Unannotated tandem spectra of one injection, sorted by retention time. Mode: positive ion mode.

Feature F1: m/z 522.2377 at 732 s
(224.9385, 28)
(337.3020, 34)
(354.1634, 32)
(449.1599, 1000)
(462.2633, 92)
(464.2365, 46)
(466.2581, 178)
(504.3638, 230)
(505.2579, 399)
(514.0057, 50)

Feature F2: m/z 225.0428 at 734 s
(105.0313, 232)
(109.1399, 174)
(123.1383, 311)
(137.1381, 162)
(179.0982, 390)
(189.0795, 142)
(190.1365, 567)
(207.1845, 930)
(208.1421, 1000)
(209.0490, 185)

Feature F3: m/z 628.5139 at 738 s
(140.0352, 56)
(377.3112, 26)
(474.4899, 48)
(489.3913, 246)
(490.3482, 52)
(515.4440, 38)
(516.4089, 1000)
(517.3715, 173)
(611.4383, 31)

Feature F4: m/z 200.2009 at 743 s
(102.0911, 10)
(200.2011, 1000)

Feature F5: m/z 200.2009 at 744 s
(85.0865, 78)
(88.0192, 83)
(113.0432, 140)
(114.0601, 150)
(116.1086, 109)
(134.0892, 96)
(153.9613, 113)
(165.0742, 206)
(182.1003, 468)
(183.0581, 1000)

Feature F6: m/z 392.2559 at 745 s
(207.1127, 29)
(290.1824, 60)
(306.1814, 45)
(307.1848, 145)
(308.1969, 1000)
(374.2437, 493)
(392.2519, 604)

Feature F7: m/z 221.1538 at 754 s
(99.1212, 82)
(147.1048, 69)
(149.0844, 273)
(151.0128, 415)
(163.2140, 100)
(165.0448, 286)
(177.2120, 120)
(179.2310, 74)
(203.1288, 546)
(221.1559, 1000)

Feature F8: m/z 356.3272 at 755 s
(128.9529, 97)
(132.9279, 60)
(234.1205, 135)
(246.0759, 79)
(277.6990, 57)
(286.0068, 86)
(318.2402, 1000)
(324.6981, 58)
(337.3146, 63)
(339.9956, 74)

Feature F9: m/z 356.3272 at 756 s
(233.1645, 216)
(234.1055, 303)
(238.2079, 98)
(310.2585, 104)
(311.2883, 130)
(312.2224, 102)
(318.2709, 1000)
(319.2999, 159)
(338.2277, 748)
(339.3211, 394)

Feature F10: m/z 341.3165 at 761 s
(105.0334, 675)
(105.0699, 206)
(128.9533, 436)
(162.8020, 138)
(219.0999, 135)
(221.0977, 178)
(257.1957, 153)
(281.2513, 146)
(318.2410, 563)
(324.2278, 1000)

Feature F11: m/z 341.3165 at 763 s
(221.1187, 101)
(237.1349, 169)
(281.3087, 197)
(293.2406, 162)
(296.2772, 462)
(299.3019, 174)
(306.3248, 104)
(323.2427, 584)
(324.2826, 1000)
(325.1578, 132)

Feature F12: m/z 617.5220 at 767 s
(320.2991, 1000)
(418.2369, 53)
(531.8835, 61)
(533.3079, 69)
(559.4599, 63)
(561.4331, 64)
(573.2221, 65)
(581.5748, 55)
(599.6020, 46)
(600.5649, 157)

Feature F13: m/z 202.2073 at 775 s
(101.9940, 222)
(103.1431, 213)
(109.0422, 289)
(114.1019, 227)
(142.9401, 555)
(147.0706, 267)
(166.0827, 212)
(175.1343, 669)
(184.2006, 730)
(185.1119, 1000)

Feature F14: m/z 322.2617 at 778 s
(221.2224, 95)
(262.1774, 233)
(264.2774, 159)
(266.2992, 96)
(277.2626, 92)
(287.3255, 120)
(295.2477, 328)
(304.2456, 482)
(305.3182, 1000)
(307.2358, 91)

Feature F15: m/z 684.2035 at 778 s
(149.0450, 235)
(221.0844, 424)
(225.0435, 227)
(239.0948, 145)
(281.0515, 199)
(341.0180, 1000)
(355.0704, 814)
(359.0288, 623)
(400.9852, 147)
(429.0883, 931)

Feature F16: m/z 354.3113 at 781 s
(103.0080, 487)
(175.0667, 134)
(225.2032, 97)
(233.0537, 80)
(266.9373, 128)
(296.1837, 128)
(318.2186, 1000)
(319.2499, 170)
(336.2809, 376)
(337.3035, 435)

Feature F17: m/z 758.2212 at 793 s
(149.0448, 479)
(221.0848, 463)
(225.0431, 248)
(281.0511, 1000)
(299.0623, 707)
(341.0181, 565)
(355.0702, 645)
(359.0288, 456)
(415.0371, 616)
(429.0890, 377)

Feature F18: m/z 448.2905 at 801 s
(289.2368, 28)
(300.3516, 34)
(385.3250, 104)
(390.2820, 1000)
(393.1313, 64)
(403.3524, 62)
(404.3016, 335)
(430.3449, 135)
(431.4019, 42)
(432.2466, 48)

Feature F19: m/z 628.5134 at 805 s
(474.4738, 63)
(475.9156, 66)
(489.4281, 382)
(490.5009, 79)
(515.6028, 95)
(516.4611, 1000)
(517.4534, 328)
(526.5401, 67)
(544.4150, 112)
(611.4564, 353)

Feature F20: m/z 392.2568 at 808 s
(306.1818, 160)
(307.1847, 494)
(308.1868, 1000)
(364.2517, 21)
(374.2444, 96)

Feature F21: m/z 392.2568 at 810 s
(289.1760, 20)
(290.1829, 69)
(306.1700, 27)
(307.2048, 109)
(308.1977, 367)
(309.1443, 34)
(374.2633, 1000)

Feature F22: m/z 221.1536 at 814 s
(81.0820, 145)
(99.0665, 83)
(133.0819, 54)
(137.0936, 42)
(147.0112, 102)
(151.1285, 48)
(161.1407, 44)
(165.1207, 62)
(175.1721, 37)
(203.1556, 1000)

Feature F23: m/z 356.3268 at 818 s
(114.1451, 578)
(146.1015, 470)
(199.9909, 480)
(286.0108, 1000)
(320.2576, 726)

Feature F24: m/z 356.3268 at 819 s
(267.2855, 142)
(269.1535, 131)
(284.2859, 316)
(298.2416, 312)
(301.1827, 181)
(313.2160, 183)
(318.3418, 258)
(320.3244, 367)
(338.2814, 1000)
(339.3747, 443)

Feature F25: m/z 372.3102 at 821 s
(84.9958, 99)
(211.2115, 84)
(313.2316, 762)
(314.2682, 103)
(354.4026, 47)
(355.3416, 24)
(356.0843, 53)
(372.3155, 1000)

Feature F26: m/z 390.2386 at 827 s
(223.0971, 37)
(306.2249, 1000)
(307.1949, 160)
(362.3583, 50)

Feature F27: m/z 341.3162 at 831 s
(209.1417, 71)
(219.1409, 85)
(221.1553, 124)
(247.1229, 110)
(281.2299, 190)
(296.3035, 1000)
(297.3271, 77)
(299.3689, 180)
(323.1737, 436)
(324.3214, 249)

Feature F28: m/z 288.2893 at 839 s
(106.1052, 102)
(167.1088, 156)
(215.2469, 31)
(227.2141, 53)
(229.2058, 26)
(233.1472, 31)
(253.2792, 51)
(270.2425, 53)
(271.2354, 365)
(288.2931, 1000)

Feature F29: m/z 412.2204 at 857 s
(164.9206, 32)
(257.0898, 65)
(271.0931, 34)
(298.0800, 42)
(313.1525, 163)
(328.1633, 22)
(355.1508, 1000)
(356.1583, 533)
(412.2209, 201)

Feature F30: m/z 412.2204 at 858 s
(313.1482, 85)
(355.1531, 317)
(356.1801, 1000)
(357.1616, 87)
(369.2359, 155)
(370.2331, 22)
(395.2456, 31)

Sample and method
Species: Homo sapiens
MS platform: LTQ Orbitrap Velos
Method: lipidomics, positive mode
Treatment: icMERS-CoV infection
Time: 12 hours
Material: Calu-3 2B4 cells
Title: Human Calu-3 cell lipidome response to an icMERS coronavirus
